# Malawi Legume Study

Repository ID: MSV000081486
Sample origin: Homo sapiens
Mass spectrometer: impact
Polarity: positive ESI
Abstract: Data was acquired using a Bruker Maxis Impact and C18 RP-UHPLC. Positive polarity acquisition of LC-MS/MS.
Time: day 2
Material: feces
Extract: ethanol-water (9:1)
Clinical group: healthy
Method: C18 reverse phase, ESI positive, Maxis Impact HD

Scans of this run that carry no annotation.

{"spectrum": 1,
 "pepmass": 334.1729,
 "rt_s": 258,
 "peaks": [[145.0996,45],[149.0616,74],[155.0911,43],[237.1502,36],[246.1622,93],[255.1631,100],[275.1357,36],[298.1714,57],[316.1555,60],[325.6728,40]]}

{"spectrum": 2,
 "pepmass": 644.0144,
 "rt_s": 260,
 "peaks": [[204.0907,8],[302.8657,9],[468.2788,9],[496.1067,12],[519.5198,9],[602.0364,8],[602.1530,8],[641.0194,14],[641.5052,8],[644.0110,100]]}

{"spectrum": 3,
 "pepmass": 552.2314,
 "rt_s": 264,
 "peaks": [[395.2191,8],[413.2357,34],[414.2427,12],[431.2437,22],[449.2585,9],[493.1942,14],[511.2094,11],[529.2120,100],[530.2161,26],[552.2364,10]]}

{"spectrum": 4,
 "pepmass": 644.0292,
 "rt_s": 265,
 "peaks": [[179.0091,58],[237.1071,62],[241.0854,58],[255.2129,60],[273.1227,66],[324.0648,100],[342.1326,68],[357.1780,60],[380.3088,60],[582.7993,62]]}

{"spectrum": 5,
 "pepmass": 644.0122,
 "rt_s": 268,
 "peaks": [[177.0516,11],[240.8866,11],[368.9577,11],[391.7274,11],[422.0409,11],[437.7505,12],[517.9986,15],[553.4543,11],[619.6484,17],[644.0065,100]]}

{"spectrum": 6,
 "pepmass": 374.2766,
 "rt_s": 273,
 "peaks": [[145.1002,5],[159.1166,5],[227.1761,5],[239.1790,7],[245.1527,8],[254.2030,5],[337.2519,6],[355.2639,100],[356.2659,33],[374.2777,12]]}

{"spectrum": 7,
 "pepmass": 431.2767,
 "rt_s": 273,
 "peaks": [[86.0960,2],[121.0027,2],[158.1709,2],[269.0917,2],[283.0433,2],[303.1796,2],[355.2692,3],[411.1751,2],[426.9543,2],[431.2757,100]]}

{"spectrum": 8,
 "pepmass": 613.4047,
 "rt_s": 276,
 "peaks": [[133.1024,14],[159.1159,10],[215.1782,11],[229.1945,11],[255.2110,24],[383.2866,14],[383.3331,100],[384.3322,28],[401.3420,32],[559.3575,13]]}

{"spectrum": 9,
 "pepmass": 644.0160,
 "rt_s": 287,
 "peaks": [[133.1004,93],[337.1974,90],[393.0888,74],[422.3574,71],[433.1635,76],[445.9055,81],[460.0587,81],[499.1069,100],[502.2538,79],[619.1147,81]]}

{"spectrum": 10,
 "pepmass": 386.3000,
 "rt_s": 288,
 "peaks": [[95.0864,100],[162.9665,30],[183.1752,56],[197.0250,40],[278.2025,35],[297.1229,29],[313.1013,30],[333.0552,43],[358.9821,30],[359.2647,29]]}

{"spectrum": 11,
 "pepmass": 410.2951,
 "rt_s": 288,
 "peaks": [[81.0698,70],[85.0287,75],[123.0447,60],[133.9691,50],[145.0465,100],[213.0424,60],[219.9916,47],[284.8839,53],[355.0681,55],[381.1451,57]]}

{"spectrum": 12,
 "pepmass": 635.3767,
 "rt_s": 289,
 "peaks": [[232.9784,16],[314.0590,9],[354.1056,8],[409.1378,9],[441.3272,9],[459.3372,56],[460.3428,23],[535.3708,14],[556.6967,9],[635.3701,100]]}

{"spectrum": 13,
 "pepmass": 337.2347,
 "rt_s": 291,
 "peaks": [[131.8929,4],[172.0938,3],[232.0860,4],[245.9366,3],[248.8843,5],[268.1251,3],[284.0650,3],[315.1010,3],[325.0352,3],[337.2331,100]]}

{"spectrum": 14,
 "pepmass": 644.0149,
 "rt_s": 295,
 "peaks": [[196.8934,8],[213.1002,8],[293.9491,8],[444.0882,8],[461.5661,8],[520.9897,8],[568.1573,9],[581.1047,8],[640.9980,14],[644.0126,100]]}

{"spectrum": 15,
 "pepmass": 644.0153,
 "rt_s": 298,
 "peaks": [[257.0833,7],[463.4819,8],[483.7030,7],[548.6750,8],[554.5984,7],[587.8947,8],[602.0384,12],[639.0551,7],[641.0151,13],[644.0118,100]]}

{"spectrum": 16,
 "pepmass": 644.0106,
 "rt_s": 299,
 "peaks": [[86.0932,7],[133.0858,8],[206.8983,9],[271.0123,8],[374.0511,9],[395.4413,10],[491.8010,11],[555.7537,8],[640.9889,8],[644.0084,100]]}

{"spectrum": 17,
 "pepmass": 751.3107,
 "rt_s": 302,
 "peaks": [[289.9356,9],[331.2332,9],[429.1135,9],[437.1887,100],[438.1938,54],[439.2056,22],[570.0576,12],[596.1833,9],[617.2219,10],[676.5327,9]]}

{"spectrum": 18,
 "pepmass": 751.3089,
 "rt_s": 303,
 "peaks": [[337.0956,13],[355.2714,9],[437.1951,100],[438.2076,19],[440.1750,9],[461.9893,9],[578.8270,10],[622.0336,9],[632.3794,10],[669.5625,10]]}

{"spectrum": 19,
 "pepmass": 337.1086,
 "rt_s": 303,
 "peaks": [[81.0657,5],[99.9841,4],[121.0640,4],[181.0540,4],[236.0991,4],[267.1109,4],[274.9200,5],[287.1686,5],[302.9885,5],[337.1039,100]]}

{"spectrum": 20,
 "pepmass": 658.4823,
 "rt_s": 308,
 "peaks": [[101.0946,15],[117.0926,100],[175.1305,55],[196.0611,11],[233.1750,21],[291.2207,15],[349.2533,16],[443.3545,10],[562.9962,10],[658.4766,11]]}

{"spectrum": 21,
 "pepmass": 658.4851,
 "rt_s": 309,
 "peaks": [[109.0356,8],[115.0700,9],[117.0920,100],[118.0904,11],[175.1312,48],[233.1733,62],[291.1958,9],[309.2265,10],[407.3057,14],[658.4838,11]]}

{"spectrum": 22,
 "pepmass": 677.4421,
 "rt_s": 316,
 "peaks": [[113.0426,6],[216.0440,6],[333.0470,8],[413.1436,6],[444.1449,6],[526.9645,6],[575.3575,7],[598.5744,10],[630.9359,7],[677.4433,100]]}

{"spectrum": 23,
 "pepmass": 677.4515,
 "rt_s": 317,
 "peaks": [[171.0641,9],[184.0758,10],[233.1572,10],[234.9932,11],[271.1184,10],[289.7025,10],[527.5087,11],[548.0322,11],[610.6620,13],[677.4457,100]]}

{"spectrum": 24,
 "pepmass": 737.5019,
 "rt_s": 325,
 "peaks": [[335.3801,2],[355.1219,2],[389.2576,2],[430.1421,2],[519.1841,2],[662.8252,2],[675.4296,2],[682.1693,2],[735.3047,2],[737.5024,100]]}

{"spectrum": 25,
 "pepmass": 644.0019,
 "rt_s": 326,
 "peaks": [[129.1015,9],[135.1244,10],[136.0600,18],[173.1367,11],[221.9478,11],[312.3868,13],[454.0430,10],[615.3908,13],[641.1661,10],[644.0066,100]]}

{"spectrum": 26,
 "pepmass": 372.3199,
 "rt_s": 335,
 "peaks": [[85.0283,100],[266.8499,30],[313.0574,27],[313.2303,37],[329.9909,27],[340.2888,24],[342.7563,27],[356.3206,49],[357.7482,30],[370.2936,34]]}

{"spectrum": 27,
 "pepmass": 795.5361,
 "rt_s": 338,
 "peaks": [[184.0679,6],[381.2186,4],[465.9630,5],[515.3222,5],[703.6291,5],[746.9796,6],[791.4564,5],[792.6791,5],[793.6115,5],[795.5469,100]]}

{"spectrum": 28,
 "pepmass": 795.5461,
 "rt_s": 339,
 "peaks": [[184.0741,5],[292.2206,3],[361.2122,3],[390.3820,3],[560.8853,3],[639.5503,3],[745.0598,4],[792.5927,6],[793.4178,3],[795.5415,100]]}

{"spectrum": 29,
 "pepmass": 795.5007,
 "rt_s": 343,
 "peaks": [[197.1307,48],[418.9934,48],[493.1520,48],[539.5349,52],[589.0826,50],[637.5015,100],[710.7464,50],[712.6396,52],[722.8696,62],[736.3829,59]]}

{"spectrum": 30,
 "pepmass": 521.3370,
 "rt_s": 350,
 "peaks": [[86.0977,4],[104.1071,33],[125.0005,8],[166.0581,3],[184.0730,100],[185.0788,6],[258.1124,4],[337.2810,3],[502.3327,10],[521.3433,33]]}
